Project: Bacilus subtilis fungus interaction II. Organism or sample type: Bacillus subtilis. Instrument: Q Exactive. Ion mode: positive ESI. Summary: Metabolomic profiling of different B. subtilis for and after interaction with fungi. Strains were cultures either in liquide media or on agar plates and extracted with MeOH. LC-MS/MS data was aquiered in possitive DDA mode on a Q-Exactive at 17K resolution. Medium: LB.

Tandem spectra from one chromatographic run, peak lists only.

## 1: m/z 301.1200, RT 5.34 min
x:84.0810; height:100.0
x:101.1074; height:4.9
x:129.1024; height:23.5
x:130.0864; height:5.7
x:266.0788; height:10.9
x:283.1054; height:8.6
x:284.0893; height:10.9
x:301.1157; height:35.1

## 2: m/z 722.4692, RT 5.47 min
x:124.9377; height:13.9
x:142.9486; height:1.8
x:167.9799; height:34.0
x:176.9929; height:2.5
x:181.9960; height:10.9
x:185.9901; height:8.4
x:226.0225; height:2.1
x:287.1951; height:2.4
x:301.2101; height:5.2
x:401.2079; height:15.3
x:415.2246; height:6.5
x:423.1890; height:11.6
x:437.2053; height:2.3
x:466.2290; height:9.8
x:537.4894; height:2.3
x:665.4131; height:1.8
x:679.4332; height:3.9
x:722.4727; height:100.0

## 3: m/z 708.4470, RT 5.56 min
x:124.9377; height:13.8
x:142.9484; height:3.1
x:167.9799; height:38.6
x:176.9931; height:4.4
x:185.9903; height:10.8
x:287.1956; height:7.9
x:387.1917; height:3.9
x:401.2071; height:20.6
x:423.1889; height:11.6
x:439.2023; height:3.8
x:466.2308; height:9.6
x:495.2669; height:9.5
x:551.3331; height:3.8
x:567.5258; height:5.8
x:607.3953; height:3.8
x:663.4563; height:3.2
x:665.4157; height:3.5
x:708.4567; height:100.0

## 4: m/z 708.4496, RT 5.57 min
x:124.9376; height:12.3
x:167.9800; height:30.6
x:176.9925; height:4.0
x:185.9905; height:9.3
x:287.1960; height:6.8
x:383.1407; height:2.3
x:387.1929; height:3.2
x:401.2073; height:17.7
x:409.1741; height:2.5
x:423.1887; height:11.1
x:466.2315; height:9.7
x:495.2652; height:5.1
x:551.3294; height:2.8
x:567.5271; height:5.9
x:607.3907; height:4.0
x:663.4578; height:2.4
x:665.4142; height:3.3
x:708.4571; height:100.0

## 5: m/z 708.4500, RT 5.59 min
x:95.0857; height:1.3
x:124.9374; height:11.8
x:167.9801; height:29.6
x:176.9927; height:3.2
x:185.9908; height:8.7
x:287.1954; height:5.7
x:387.1926; height:2.7
x:401.2071; height:16.1
x:423.1876; height:8.5
x:439.2060; height:2.7
x:466.2302; height:11.0
x:495.2697; height:4.3
x:551.3292; height:2.4
x:567.5276; height:6.6
x:607.3919; height:2.9
x:663.4581; height:2.0
x:665.4092; height:3.8
x:708.4573; height:100.0

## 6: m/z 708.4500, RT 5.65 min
x:91.9247; height:1.3
x:95.0853; height:1.2
x:112.1168; height:1.4
x:124.9377; height:8.7
x:167.9799; height:29.5
x:176.9931; height:4.6
x:185.9905; height:8.6
x:226.0225; height:1.3
x:287.1972; height:5.5
x:387.1940; height:2.0
x:401.2068; height:20.0
x:423.1862; height:7.1
x:466.2308; height:9.5
x:565.5114; height:1.4
x:567.5305; height:4.0
x:648.4037; height:1.5
x:665.4219; height:1.4
x:708.4578; height:100.0

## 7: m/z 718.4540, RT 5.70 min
x:162.0754; height:1.6
x:172.8033; height:1.4
x:195.0035; height:7.6
x:270.1504; height:2.7
x:288.1606; height:2.7
x:334.1665; height:2.8
x:342.2197; height:1.8
x:374.1602; height:5.9
x:388.2249; height:2.4
x:398.3455; height:1.6
x:486.2852; height:8.4
x:546.3005; height:10.4
x:550.1542; height:1.6
x:598.4097; height:5.4
x:606.3235; height:2.1
x:631.8007; height:1.6
x:658.4303; height:19.1
x:718.4516; height:100.0

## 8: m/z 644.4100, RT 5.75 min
x:228.1380; height:1.1
x:256.1326; height:2.5
x:320.1488; height:1.2
x:360.1439; height:7.6
x:472.2680; height:21.0
x:532.2869; height:6.8
x:584.3931; height:22.3
x:644.4142; height:100.0

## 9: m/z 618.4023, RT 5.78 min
x:103.1285; height:2.5
x:149.8076; height:2.7
x:151.0732; height:3.0
x:208.1336; height:17.1
x:237.1100; height:21.3
x:248.1294; height:2.8
x:250.1435; height:13.4
x:251.7340; height:2.6
x:279.1561; height:3.6
x:293.1712; height:4.5
x:294.1341; height:17.7
x:312.1431; height:5.9
x:335.2180; height:4.1
x:350.1947; height:4.9
x:365.1928; height:10.8
x:421.2570; height:11.7
x:558.3878; height:3.9
x:618.3984; height:100.0

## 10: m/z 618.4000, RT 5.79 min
x:86.0319; height:4.9
x:165.7966; height:6.0
x:208.1341; height:5.8
x:233.2916; height:5.3
x:237.1092; height:22.5
x:250.1442; height:8.9
x:273.7115; height:5.8
x:294.1322; height:10.3
x:618.4049; height:100.0

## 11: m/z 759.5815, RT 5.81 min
x:113.0444; height:1.4
x:184.0740; height:7.9
x:195.0029; height:16.6
x:293.1715; height:2.6
x:423.2027; height:2.4
x:506.8475; height:1.7
x:535.3267; height:6.8
x:565.5193; height:1.8
x:567.4581; height:1.6
x:647.4495; height:13.5
x:759.5786; height:100.0

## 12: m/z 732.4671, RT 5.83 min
x:195.0036; height:7.6
x:202.1596; height:2.1
x:214.1589; height:2.6
x:242.1543; height:7.0
x:243.1378; height:1.9
x:260.1642; height:11.8
x:261.1487; height:3.0
x:270.1496; height:1.9
x:279.1576; height:2.7
x:288.1591; height:8.2
x:302.1382; height:2.1
x:306.1694; height:21.9
x:324.1803; height:5.7
x:500.2987; height:5.2
x:560.3217; height:2.9
x:612.4290; height:2.3
x:672.4456; height:16.1
x:732.4670; height:100.0

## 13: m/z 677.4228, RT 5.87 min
x:78.0292; height:1.9
x:207.1036; height:2.4
x:279.0861; height:4.8
x:297.0960; height:2.8
x:393.1504; height:3.9
x:501.0298; height:2.5
x:505.2773; height:19.9
x:565.3010; height:4.0
x:617.4003; height:33.6
x:677.4236; height:100.0

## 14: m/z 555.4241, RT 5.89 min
x:236.1283; height:15.7
x:254.1393; height:21.7
x:279.1565; height:5.6
x:331.1630; height:14.9
x:391.2824; height:100.0
x:443.2884; height:44.6

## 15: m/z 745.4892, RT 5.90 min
x:95.0855; height:6.1
x:195.0030; height:83.8
x:231.1492; height:4.2
x:249.1597; height:17.2
x:277.1542; height:34.7
x:295.1653; height:11.1
x:379.2228; height:17.4
x:491.3499; height:4.0
x:603.4855; height:3.6
x:663.4944; height:15.1
x:685.4756; height:34.0
x:745.4930; height:100.0

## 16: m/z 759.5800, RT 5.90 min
x:164.0785; height:2.2
x:184.0740; height:3.1
x:195.0033; height:32.6
x:238.2775; height:2.9
x:243.1560; height:2.2
x:279.3376; height:2.4
x:296.2385; height:2.6
x:423.1986; height:3.5
x:459.3618; height:2.3
x:535.3250; height:4.3
x:647.4484; height:25.4
x:759.5778; height:100.0

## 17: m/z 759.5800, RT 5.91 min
x:184.0746; height:3.0
x:195.0031; height:26.3
x:427.9730; height:1.7
x:535.3307; height:3.5
x:647.4510; height:15.1
x:743.4042; height:2.0
x:759.5794; height:100.0

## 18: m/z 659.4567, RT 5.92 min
x:139.1229; height:4.3
x:223.1447; height:14.0
x:241.1559; height:2.4
x:246.1493; height:2.8
x:269.1496; height:23.0
x:292.1559; height:2.2
x:293.1582; height:2.8
x:333.1420; height:2.8
x:335.2699; height:3.4
x:353.2079; height:11.0
x:381.2751; height:7.1
x:443.3241; height:4.9
x:465.3327; height:11.4
x:487.3168; height:6.1
x:547.3367; height:3.2
x:577.4584; height:10.6
x:599.4404; height:48.2
x:659.4553; height:100.0

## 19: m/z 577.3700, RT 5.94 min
x:90.9746; height:1.1
x:161.0598; height:4.6
x:179.0712; height:1.3
x:189.0549; height:2.2
x:193.0856; height:1.3
x:197.0822; height:1.1
x:207.0656; height:6.8
x:223.1441; height:1.1
x:225.0757; height:10.0
x:253.1069; height:5.2
x:293.0988; height:1.8
x:353.2092; height:1.6
x:405.2253; height:6.1
x:465.2470; height:13.8
x:465.3377; height:1.8
x:517.3531; height:7.0
x:521.3051; height:1.6
x:577.3721; height:100.0

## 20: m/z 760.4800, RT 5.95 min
x:195.0029; height:25.1
x:237.1096; height:29.7
x:260.1634; height:4.2
x:283.1172; height:5.0
x:288.1594; height:5.1
x:293.1721; height:34.1
x:316.1552; height:4.3
x:320.1494; height:7.4
x:335.2196; height:8.5
x:362.1597; height:6.5
x:370.3383; height:3.7
x:536.3253; height:5.6
x:588.3528; height:5.9
x:648.4527; height:6.1
x:700.4771; height:22.8
x:760.4902; height:100.0

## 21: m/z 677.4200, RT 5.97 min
x:187.0758; height:9.9
x:189.0911; height:11.0
x:191.0705; height:8.0
x:205.0861; height:9.3
x:207.1019; height:13.8
x:215.0703; height:6.2
x:217.0858; height:8.4
x:219.0652; height:5.1
x:233.0809; height:18.7
x:235.0974; height:8.7
x:237.0760; height:12.2
x:251.0908; height:8.6
x:261.0765; height:14.7
x:279.0858; height:20.9
x:297.0959; height:16.5
x:505.2751; height:10.2
x:617.4020; height:24.3
x:677.4244; height:100.0

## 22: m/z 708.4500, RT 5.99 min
x:124.9378; height:15.8
x:142.9483; height:2.7
x:167.9796; height:34.1
x:176.9935; height:2.7
x:185.9897; height:11.8
x:190.0890; height:2.1
x:287.1964; height:11.0
x:387.1940; height:2.6
x:401.2077; height:23.8
x:423.1895; height:13.1
x:466.2302; height:15.0
x:521.4987; height:2.7
x:665.4147; height:2.9
x:708.4573; height:100.0

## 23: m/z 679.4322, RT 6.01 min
x:95.0857; height:7.2
x:165.0915; height:7.4
x:193.0863; height:36.6
x:211.0970; height:9.9
x:221.0811; height:22.4
x:239.0916; height:78.2
x:257.1020; height:36.4
x:524.4795; height:11.4
x:538.4914; height:28.6
x:679.4402; height:100.0

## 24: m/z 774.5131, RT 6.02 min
x:242.1540; height:9.8
x:243.1380; height:4.2
x:260.1640; height:6.8
x:261.1477; height:2.7
x:270.1489; height:10.3
x:288.1592; height:11.0
x:298.1432; height:2.1
x:306.1696; height:5.5
x:316.1532; height:4.9
x:334.1648; height:8.8
x:352.1759; height:6.1
x:430.2200; height:3.8
x:542.3454; height:6.1
x:602.3694; height:4.4
x:654.4680; height:4.1
x:662.3893; height:1.9
x:714.4924; height:15.5
x:774.5131; height:100.0

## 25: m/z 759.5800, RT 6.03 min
x:105.9123; height:0.7
x:109.1448; height:0.8
x:111.0662; height:0.7
x:176.9927; height:0.9
x:184.0739; height:1.6
x:195.0032; height:17.1
x:423.1953; height:1.0
x:535.3258; height:7.2
x:647.4509; height:14.2
x:759.5763; height:100.0

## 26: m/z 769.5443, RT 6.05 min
x:171.0653; height:6.8
x:216.8403; height:5.5
x:316.1544; height:6.0
x:317.2237; height:9.3
x:334.1641; height:8.2
x:352.1763; height:9.5
x:389.2064; height:20.9
x:421.2559; height:46.5
x:430.2929; height:25.7
x:477.3153; height:8.9
x:539.6048; height:6.3
x:539.9869; height:6.3
x:590.9470; height:6.8
x:605.4048; height:8.2
x:769.5380; height:100.0

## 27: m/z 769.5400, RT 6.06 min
x:96.0898; height:5.5
x:96.9294; height:5.2
x:317.2248; height:12.2
x:318.1696; height:6.3
x:334.1653; height:5.8
x:389.2079; height:7.9
x:421.2569; height:51.6
x:430.2930; height:35.9
x:477.3199; height:19.5
x:605.4038; height:8.1
x:769.5375; height:100.0

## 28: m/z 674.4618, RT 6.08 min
x:91.0486; height:5.2
x:120.9659; height:7.9
x:208.1331; height:11.3
x:237.0441; height:4.9
x:237.1094; height:21.2
x:250.1443; height:10.0
x:293.1732; height:10.5
x:516.7405; height:6.0
x:618.3267; height:5.6
x:674.4609; height:100.0

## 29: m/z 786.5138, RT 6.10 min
x:173.0598; height:3.7
x:227.1441; height:4.5
x:254.1538; height:19.0
x:255.1381; height:5.3
x:272.1645; height:11.6
x:273.1488; height:4.2
x:282.1491; height:17.2
x:300.1589; height:23.2
x:318.1707; height:11.5
x:328.1544; height:7.4
x:346.1654; height:16.8
x:364.1757; height:6.5
x:442.2226; height:4.5
x:554.3491; height:5.2
x:614.3680; height:6.0
x:666.4709; height:4.4
x:726.4900; height:10.6
x:786.5137; height:100.0

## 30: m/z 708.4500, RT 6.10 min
x:111.1126; height:1.4
x:124.9377; height:15.2
x:142.9482; height:1.9
x:152.8553; height:1.6
x:167.9798; height:31.7
x:185.9906; height:8.8
x:287.1954; height:8.2
x:348.9362; height:1.8
x:376.9061; height:1.8
x:401.2056; height:18.2
x:409.1704; height:2.1
x:423.1885; height:7.3
x:452.2147; height:2.0
x:466.2314; height:8.8
x:665.4155; height:2.5
x:682.6324; height:1.9
x:708.4563; height:100.0

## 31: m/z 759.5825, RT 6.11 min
x:128.8918; height:1.9
x:139.9409; height:1.9
x:176.9934; height:1.9
x:184.0743; height:6.8
x:195.0031; height:40.6
x:340.1257; height:1.9
x:423.1982; height:2.3
x:535.3262; height:7.6
x:565.5216; height:3.6
x:647.4473; height:13.1
x:756.8721; height:2.1
x:759.5768; height:100.0

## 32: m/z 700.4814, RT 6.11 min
x:120.9662; height:9.3
x:164.0088; height:10.8
x:228.1384; height:7.0
x:229.1232; height:2.8
x:246.1489; height:7.2
x:256.1336; height:12.5
x:274.1439; height:6.7
x:284.1281; height:3.0
x:292.1535; height:3.8
x:302.1386; height:6.1
x:320.1493; height:20.7
x:416.2050; height:6.5
x:528.3297; height:9.1
x:537.4881; height:3.8
x:559.4704; height:4.1
x:588.3549; height:3.9
x:640.4537; height:9.4
x:700.4772; height:100.0

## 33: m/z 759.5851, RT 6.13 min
x:184.0741; height:3.2
x:195.0031; height:53.2
x:535.3242; height:4.4
x:565.5258; height:5.7
x:647.4492; height:12.9
x:759.5777; height:100.0

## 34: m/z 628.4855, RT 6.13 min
x:161.0598; height:5.1
x:179.0706; height:4.7
x:207.0651; height:20.8
x:225.0760; height:100.0
x:276.1598; height:4.9
x:281.1378; height:15.2
x:299.1477; height:11.6
x:304.1543; height:11.9
x:322.1649; height:56.2
x:434.2901; height:5.7

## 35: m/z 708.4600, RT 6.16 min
x:124.9376; height:7.2
x:167.9800; height:24.1
x:176.9925; height:1.7
x:185.9904; height:5.0
x:287.1958; height:5.8
x:387.1908; height:2.5
x:401.2074; height:14.6
x:423.1899; height:5.3
x:466.2311; height:9.2
x:665.4149; height:3.2
x:674.8176; height:1.5
x:708.4599; height:100.0

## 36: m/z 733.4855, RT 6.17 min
x:80.0789; height:1.8
x:137.9001; height:1.8
x:195.1623; height:1.9
x:252.8936; height:1.8
x:449.2143; height:10.4
x:553.4919; height:2.4
x:561.3410; height:24.1
x:673.4673; height:15.9
x:733.4857; height:100.0

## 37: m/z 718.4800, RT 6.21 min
x:162.0760; height:5.6
x:182.0816; height:14.0
x:195.0028; height:15.2
x:216.1363; height:3.4
x:218.2100; height:4.4
x:297.6759; height:3.5
x:546.3414; height:5.9
x:606.3587; height:4.4
x:658.4621; height:18.7
x:718.4871; height:100.0

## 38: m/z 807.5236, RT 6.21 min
x:198.7752; height:2.9
x:198.9736; height:2.7
x:201.0909; height:4.6
x:219.1025; height:5.6
x:229.0861; height:3.7
x:247.0966; height:24.7
x:265.1093; height:7.9
x:275.0915; height:12.7
x:283.1179; height:2.8
x:293.1020; height:15.5
x:311.1136; height:20.3
x:678.0992; height:3.1
x:747.4998; height:12.7
x:807.5237; height:100.0

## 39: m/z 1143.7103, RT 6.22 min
x:163.1126; height:7.8
x:203.1432; height:11.5
x:219.1747; height:100.0
x:1143.7108; height:80.5

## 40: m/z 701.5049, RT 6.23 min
x:120.9664; height:9.2
x:145.9975; height:1.2
x:164.0090; height:4.8
x:302.1723; height:4.0
x:329.1805; height:1.1
x:334.2846; height:1.2
x:336.3723; height:1.0
x:375.1894; height:12.5
x:376.1754; height:6.0
x:431.2491; height:1.2
x:459.3205; height:17.8
x:460.3027; height:1.8
x:488.2980; height:2.0
x:560.4695; height:1.3
x:589.3853; height:8.7
x:701.5079; height:100.0

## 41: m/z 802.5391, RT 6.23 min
x:119.0162; height:5.8
x:143.9684; height:4.9
x:168.0640; height:6.2
x:199.8442; height:5.0
x:226.9514; height:12.7
x:237.1110; height:9.0
x:248.0292; height:22.0
x:266.0396; height:100.0
x:293.1718; height:9.3
x:293.9425; height:5.0
x:311.1116; height:9.0
x:318.2451; height:5.2
x:335.2184; height:6.4
x:427.1238; height:5.3
x:471.4174; height:6.1
x:599.4326; height:5.7
x:641.0817; height:6.8
x:802.5458; height:62.7

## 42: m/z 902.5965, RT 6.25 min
x:87.8908; height:5.2
x:140.9225; height:5.4
x:182.8997; height:5.5
x:192.0664; height:6.3
x:213.8755; height:6.0
x:268.1689; height:9.0
x:284.2870; height:5.2
x:296.1638; height:25.9
x:314.1761; height:11.3
x:324.1600; height:6.9
x:342.1699; height:26.5
x:388.1775; height:7.1
x:435.4896; height:6.5
x:604.1068; height:6.4
x:652.5714; height:6.4
x:842.5643; height:10.0
x:902.5991; height:100.0

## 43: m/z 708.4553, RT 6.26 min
x:124.9378; height:9.2
x:167.9799; height:27.9
x:176.9926; height:2.3
x:185.9906; height:7.5
x:287.1974; height:2.6
x:387.1915; height:2.3
x:401.2080; height:12.1
x:423.1873; height:7.0
x:466.2303; height:8.3
x:708.4564; height:100.0

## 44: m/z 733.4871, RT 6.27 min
x:98.1327; height:4.5
x:99.8973; height:4.0
x:212.1720; height:4.9
x:257.2761; height:4.4
x:297.0974; height:7.5
x:561.3370; height:21.5
x:673.4608; height:32.7
x:733.4886; height:100.0

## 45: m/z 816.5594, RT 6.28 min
x:79.9738; height:2.4
x:248.0288; height:2.9
x:266.0408; height:17.7
x:288.1606; height:4.1
x:298.1432; height:4.9
x:389.0062; height:3.6
x:532.2896; height:4.1
x:644.4078; height:5.5
x:704.4387; height:3.6
x:756.5370; height:17.2
x:816.5613; height:100.0

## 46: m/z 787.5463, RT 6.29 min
x:189.9519; height:4.8
x:193.1335; height:6.2
x:243.2276; height:4.7
x:277.1544; height:6.2
x:305.1494; height:10.2
x:344.9595; height:4.9
x:361.2090; height:5.6
x:534.2776; height:5.7
x:610.6847; height:4.9
x:705.5337; height:9.2
x:727.5236; height:39.3
x:740.7853; height:5.0
x:755.0942; height:5.7
x:787.5460; height:100.0

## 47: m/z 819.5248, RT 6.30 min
x:80.9417; height:5.5
x:185.0964; height:6.3
x:213.0911; height:26.9
x:231.1025; height:25.8
x:241.0864; height:8.0
x:259.0962; height:77.8
x:277.1077; height:26.9
x:281.1008; height:9.2
x:287.0918; height:15.8
x:305.1023; height:40.6
x:323.1134; height:33.9
x:325.9990; height:7.3
x:710.1200; height:7.9
x:759.5165; height:11.6
x:819.5221; height:100.0

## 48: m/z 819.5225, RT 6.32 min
x:185.0965; height:2.1
x:199.0760; height:2.3
x:201.0902; height:2.4
x:203.1068; height:2.9
x:213.0915; height:17.9
x:231.1019; height:15.7
x:241.0864; height:13.9
x:259.0963; height:31.4
x:261.1124; height:3.2
x:277.1078; height:15.7
x:287.0899; height:15.2
x:305.1021; height:22.1
x:323.1132; height:25.6
x:587.3555; height:3.5
x:699.4834; height:2.4
x:759.5038; height:14.0
x:817.6176; height:2.1
x:819.5233; height:100.0

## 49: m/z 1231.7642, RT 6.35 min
x:203.1438; height:5.6
x:219.1747; height:100.0
x:301.1762; height:21.2
x:369.2042; height:25.2
x:413.2304; height:18.8
x:457.2543; height:4.7
x:578.6102; height:4.7
x:631.3970; height:8.1
x:937.5502; height:6.3
x:993.6136; height:8.4
x:1157.6689; height:16.9
x:1187.9713; height:4.7
x:1198.7595; height:34.0
x:1231.7545; height:19.5

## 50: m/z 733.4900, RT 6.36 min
x:189.0910; height:2.4
x:207.1019; height:9.4
x:217.0868; height:2.3
x:233.0809; height:4.1
x:235.0967; height:17.5
x:237.0777; height:2.5
x:251.0894; height:2.9
x:279.0852; height:13.6
x:297.0980; height:3.3
x:300.1653; height:2.3
x:449.2151; height:2.3
x:529.7736; height:2.2
x:561.3410; height:8.5
x:602.3274; height:2.1
x:621.2653; height:2.0
x:621.3631; height:10.0
x:673.4601; height:7.4
x:733.4869; height:100.0

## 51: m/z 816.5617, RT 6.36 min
x:244.1723; height:2.5
x:248.0280; height:3.3
x:255.0276; height:2.3
x:266.0396; height:4.5
x:270.1503; height:3.2
x:288.1587; height:2.8
x:293.1731; height:14.8
x:300.0686; height:2.4
x:316.1550; height:5.5
x:320.1498; height:3.4
x:350.6519; height:2.6
x:362.1603; height:4.6
x:391.2821; height:4.9
x:644.4102; height:3.9
x:756.5417; height:11.3
x:816.5616; height:100.0

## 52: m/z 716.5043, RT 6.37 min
x:86.9045; height:3.2
x:91.9022; height:3.2
x:162.0765; height:43.4
x:164.0087; height:7.1
x:214.1490; height:3.4
x:279.1569; height:5.0
x:335.2190; height:44.6
x:391.2833; height:17.9
x:430.3070; height:3.4
x:463.3049; height:4.9
x:519.3640; height:5.6
x:716.5095; height:100.0

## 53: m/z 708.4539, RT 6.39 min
x:107.1208; height:3.0
x:124.9378; height:18.1
x:167.9801; height:41.0
x:185.9901; height:15.3
x:226.0218; height:4.1
x:287.1972; height:13.0
x:337.3339; height:3.1
x:387.1914; height:3.0
x:401.2078; height:27.1
x:423.1887; height:6.2
x:452.2144; height:3.6
x:466.2302; height:16.0
x:513.8376; height:3.0
x:646.7780; height:2.9
x:708.4557; height:100.0

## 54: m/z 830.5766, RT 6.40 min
x:125.9998; height:2.4
x:146.9135; height:2.8
x:178.1595; height:2.9
x:260.1640; height:19.1
x:270.1494; height:10.3
x:284.9058; height:2.9
x:288.1589; height:18.5
x:306.1700; height:6.1
x:334.1651; height:13.5
x:354.7080; height:3.1
x:546.3051; height:5.7
x:554.6534; height:2.7
x:658.4266; height:10.3
x:694.4369; height:5.8
x:770.5529; height:11.1
x:830.5749; height:100.0

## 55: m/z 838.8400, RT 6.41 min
x:90.9768; height:26.0
x:158.9643; height:40.0
x:226.9516; height:100.0
x:360.0937; height:4.2
x:362.9269; height:29.8
x:430.9136; height:25.9
x:811.6154; height:5.6

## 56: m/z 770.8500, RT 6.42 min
x:90.9768; height:29.3
x:158.9642; height:49.0
x:226.9518; height:100.0
x:362.9268; height:22.4
x:430.9125; height:6.7

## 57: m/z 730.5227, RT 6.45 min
x:162.0770; height:2.7
x:171.0649; height:3.6
x:202.1226; height:2.3
x:216.0467; height:1.6
x:223.2047; height:1.5
x:237.1448; height:1.7
x:248.1287; height:2.4
x:279.1566; height:2.7
x:294.1336; height:26.4
x:312.1442; height:10.8
x:391.2813; height:30.6
x:417.2978; height:7.3
x:477.3182; height:24.8
x:618.4035; height:3.1
x:730.5234; height:100.0

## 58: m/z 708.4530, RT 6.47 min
x:124.9376; height:23.6
x:163.0806; height:3.7
x:167.9799; height:55.6
x:185.9901; height:15.2
x:226.0208; height:3.9
x:287.1964; height:6.4
x:358.9149; height:4.4
x:401.2070; height:25.9
x:423.1884; height:9.4
x:466.2325; height:8.6
x:547.6213; height:4.2
x:708.4575; height:100.0

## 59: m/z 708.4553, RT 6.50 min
x:92.9122; height:2.6
x:124.9379; height:11.3
x:167.9797; height:33.9
x:185.9901; height:10.7
x:247.8524; height:3.0
x:287.1947; height:10.5
x:315.0431; height:2.6
x:365.6902; height:2.6
x:401.2078; height:18.3
x:423.1896; height:5.2
x:466.2281; height:11.7
x:609.0712; height:3.1
x:708.4540; height:100.0

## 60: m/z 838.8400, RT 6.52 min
x:90.9767; height:29.8
x:158.9642; height:45.0
x:226.9519; height:100.0
x:362.9275; height:27.7
x:430.9133; height:16.3
